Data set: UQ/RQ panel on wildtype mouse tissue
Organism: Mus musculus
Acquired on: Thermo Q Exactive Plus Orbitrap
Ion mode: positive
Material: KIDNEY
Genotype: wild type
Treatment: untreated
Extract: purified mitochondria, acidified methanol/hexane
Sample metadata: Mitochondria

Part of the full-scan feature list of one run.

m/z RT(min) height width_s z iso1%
811.460 9.73 2.0e5 1 - -
909.495 9.73 1.9e5 3 - -
790.004 9.73 1.9e5 2 - -
808.962 9.73 1.8e5 1 - -
746.575 9.73 7.5e5 5 1 48
785.992 9.73 5.1e5 2 1 55
744.551 9.73 3.6e5 5 1 37
740.798 9.73 2.8e5 5 1 39
886.457 9.73 2.6e5 4 1 71
813.943 9.73 2.4e5 2 - -
814.965 9.73 2.3e5 1 - -
858.428 9.73 2.0e5 4 - -
740.523 9.73 3.6e7 6 1 46
748.527 9.73 1.9e7 8 1 47
625.518 9.73 1.1e6 18 1 45
600.507 9.73 6.8e5 8 - -
804.434 9.73 5.5e5 2 - -
831.452 9.73 5.3e5 3 1 71
869.456 9.73 3.5e5 3 1 62
867.445 9.73 3.3e5 4 1 65
841.430 9.73 2.8e5 5 1 81
845.438 9.73 2.0e5 2 - -
771.994 9.73 1.8e5 1 - -
803.014 9.73 1.8e5 2 - -
766.537 9.73 2.2e7 13 1 45
774.542 9.73 1.1e7 41 1 50
830.439 9.73 4.2e5 3 - -
861.449 9.73 3.8e5 4 1 67
833.435 9.73 3.8e5 4 - -
860.436 9.73 3.2e5 4 - -
740.248 9.73 2.7e5 6 - -
633.524 9.73 2.2e5 36 1 56
777.006 9.74 1.9e5 3 1 62
740.304 9.74 1.9e5 6 - -
818.597 9.75 2.5e5 2 - -
833.588 9.75 6.3e5 15 - -
770.511 9.75 3.5e5 1 - -
804.454 9.75 2.8e5 1 - -
844.444 9.75 1.9e5 2 - -
806.569 9.75 1.6e7 16 1 51
782.569 9.75 7.4e6 18 1 49
836.627 9.75 2.1e6 4 1 55
832.585 9.75 1.1e6 17 - -
778.568 9.75 7.2e5 52 - -
732.553 9.75 6.5e5 71 - -
810.604 9.75 4.7e5 5 - -
779.583 9.75 3.4e5 18 - -
834.610 9.75 2.5e5 8 - -
796.573 9.75 2.4e5 1 - -
820.584 9.75 1.8e5 3 - -
796.446 9.76 4.7e5 1 - -
830.448 9.76 1.7e5 2 - -
816.584 9.76 1.4e6 60 1 52
784.591 9.76 9.5e5 18 - -
706.537 9.76 1.9e5 17 1 40
701.560 9.77 2.6e5 12 - -
818.606 9.78 2.5e5 14 - -
859.411 9.79 1.9e5 1 - -
810.574 9.81 3.6e5 4 - -
859.433 9.81 1.8e5 3 - -
841.432 9.82 1.7e5 10 - -
838.418 9.82 2.0e5 7 1 60
856.424 9.83 3.6e5 8 - -
838.605 9.83 2.4e5 8 - -
858.415 9.83 1.8e5 6 - -
830.421 9.83 3.5e5 7 1 52
857.420 9.83 2.2e5 8 - -
837.615 9.84 6.3e5 10 - -
810.546 9.85 3.0e5 1 - -
866.450 9.86 2.8e5 18 - -
884.545 9.86 2.0e5 13 - -
864.437 9.87 2.8e5 12 - -
840.435 9.89 2.6e5 16 - -
888.585 9.89 1.7e5 12 - -
838.599 9.94 1.8e5 2 - -
905.587 9.95 2.2e5 6 - -
859.549 9.98 1.7e5 9 - -
905.588 9.99 2.0e5 1 - -
964.530 10.01 3.2e5 3 1 60
940.531 10.01 2.2e5 3 - -
828.553 10.01 2.4e6 4 - -
805.558 10.01 6.0e5 4 - -
796.522 10.01 1.6e6 5 - -
770.507 10.01 1.3e6 5 - -
763.507 10.01 8.0e5 5 - -
815.569 10.02 6.2e5 4 - -
784.482 10.02 4.2e5 2 - -
811.498 10.02 3.5e5 4 - -
838.560 10.02 3.3e5 3 - -
882.525 10.02 1.9e5 1 - -
854.572 10.02 1.8e5 5 1 55
788.516 10.02 2.1e6 5 1 48
829.556 10.02 1.2e6 4 - -
810.485 10.02 6.3e5 1 - -
818.484 10.02 4.0e5 1 - -
905.526 10.02 2.6e5 2 - -
762.503 10.02 1.7e6 5 - -
933.546 10.02 3.3e5 4 - -
859.588 10.02 2.0e5 2 - -
754.543 10.02 1.7e5 6 - -
814.565 10.02 1.4e6 5 - -
804.555 10.02 1.2e6 4 - -
797.527 10.02 8.1e5 5 1 33
834.495 10.02 3.0e5 3 - -
746.520 10.02 2.4e5 2 1 48
830.565 10.02 1.1e6 5 1 37
771.511 10.02 6.6e5 5 - -
881.509 10.02 2.7e5 4 - -
819.493 10.02 2.2e5 2 - -
909.545 10.03 5.3e5 5 1 51
835.512 10.03 1.9e5 3 - -
901.560 10.04 2.4e5 33 - -
912.582 10.04 1.7e5 20 - -
906.605 10.04 2.0e5 8 1 45
810.522 10.05 2.5e5 1 - -
846.546 10.05 1.9e5 3 - -
844.528 10.06 3.9e5 3 1 59
746.565 10.08 3.2e5 3 1 45
746.583 10.11 3.6e5 7 - -
810.582 10.11 3.2e5 6 - -
785.599 10.11 1.7e5 4 - -
703.575 10.12 3.6e6 60 - -
838.604 10.12 1.9e5 9 - -
785.579 10.14 1.8e5 3 - -
746.565 10.17 3.2e5 1 - -
810.601 10.18 4.1e5 4 - -
785.593 10.18 2.1e5 2 - -
746.564 10.21 3.6e5 16 - -
704.578 10.22 1.6e6 58 1 26
785.580 10.22 2.0e5 4 - -
834.615 10.24 1.9e5 7 - -
838.604 10.25 1.8e5 1 - -
810.601 10.26 3.9e5 5 - -
733.557 10.27 3.0e5 68 - -
834.615 10.28 2.1e5 4 - -
810.601 10.32 3.7e5 14 - -
717.525 10.38 1.3e6 42 1 27
796.515 10.39 2.2e5 1 - -
834.592 10.39 1.7e5 7 - -
770.528 10.40 1.7e5 2 - -
796.540 10.40 2.0e5 12 - -
725.531 10.42 3.5e6 56 - -
716.522 10.42 2.9e6 43 - -
837.563 10.45 3.1e5 1 - -
834.617 10.46 1.8e5 3 - -
724.527 10.46 7.4e6 55 - -
746.522 10.46 2.6e5 10 - -
810.579 10.50 3.1e5 1 - -
834.616 10.51 1.9e5 2 - -
746.564 10.53 2.8e5 42 - -
810.578 10.53 3.0e5 6 - -
810.602 10.55 3.1e5 1 - -
837.613 10.59 3.0e5 1 - -
746.521 10.62 2.3e5 1 - -
810.603 10.63 3.1e5 1 - -
804.579 10.63 1.7e5 1 - -
810.578 10.63 2.9e5 2 - -
746.522 10.68 2.3e5 7 - -
602.520 10.69 1.7e5 48 - -
810.577 10.69 2.8e5 7 - -
742.537 10.70 4.1e6 52 - -
601.517 10.70 3.5e5 54 - -
744.546 10.80 5.4e5 55 - -
836.550 10.81 7.0e5 37 - -
743.541 10.81 1.8e6 51 - -
810.577 10.82 2.6e5 13 - -
746.521 10.82 2.4e5 8 - -
811.684 10.85 1.8e5 17 - -
837.556 10.85 3.5e5 31 - -
902.571 10.86 2.2e5 61 - -
824.449 10.94 1.8e5 9 1 51
894.514 10.94 1.9e5 9 - -
822.452 10.95 2.2e5 5 1 72
756.551 10.99 2.4e5 73 - -
811.668 11.01 2.0e5 7 - -
837.554 11.02 3.3e5 1 - -
811.682 11.04 1.7e5 1 - -
754.538 11.06 1.3e6 31 1 49
837.528 11.09 3.7e5 14 - -
837.555 11.10 3.2e5 1 - -
763.545 11.11 5.0e5 27 - -
810.575 11.12 2.2e5 11 - -
762.542 11.13 1.0e6 27 - -
837.555 11.13 3.3e5 1 - -
810.593 11.19 2.2e5 3 - -
837.554 11.22 3.3e5 1 - -
810.576 11.23 2.1e5 2 - -
837.553 11.26 3.2e5 2 - -
810.593 11.28 2.1e5 6 - -
810.575 11.29 1.9e5 1 - -
811.679 11.33 2.6e5 1 - -
837.526 11.34 3.4e5 2 - -
810.574 11.35 1.9e5 1 - -
837.554 11.38 2.9e5 1 - -
810.593 11.43 1.8e5 1 - -
810.595 11.48 2.0e5 2 - -
